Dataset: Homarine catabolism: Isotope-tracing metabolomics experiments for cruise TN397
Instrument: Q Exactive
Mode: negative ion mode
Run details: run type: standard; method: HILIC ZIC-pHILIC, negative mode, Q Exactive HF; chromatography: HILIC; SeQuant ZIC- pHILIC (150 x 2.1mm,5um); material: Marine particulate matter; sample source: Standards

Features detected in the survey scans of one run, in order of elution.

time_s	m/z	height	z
706	164.046	7.0e4	-
706	174.067	4.9e4	-
706	193.073	4.0e4	-
707	115.075	4.3e5	-
708	116.927	4.9e5	-
708	195.905	6.4e4	-
709	61.037	6.8e4	-
710	292.892	6.4e4	-
710	313.931	4.0e4	-
710	61.004	7.8e4	-
711	134.960	1.5e5	-
712	61.027	9.3e4	-
712	155.946	8.8e4	-
712	157.011	5.2e4	-
712	80.011	5.1e4	-
712	154.011	4.1e4	-
712	141.055	3.5e4	-
713	194.939	5.5e4	-
713	210.931	4.3e4	-
714	232.925	1.9e5	-
715	116.034	5.9e4	-
715	94.963	3.8e4	-
717	116.927	4.7e5	-
717	174.961	5.2e4	-
717	199.170	3.4e4	-
718	214.081	8.8e4	-
718	215.009	4.3e4	-
718	124.016	3.2e4	-
719	61.017	4.8e5	-
719	212.937	4.2e4	-
720	94.931	5.7e4	-
720	211.912	4.4e4	-
721	95.028	4.4e4	-
721	92.032	3.9e4	-
722	137.940	4.9e4	-
722	116.079	4.1e4	-
722	94.997	3.2e4	-
724	96.976	4.7e5	-
724	61.027	7.4e4	-
726	239.017	3.2e5	-
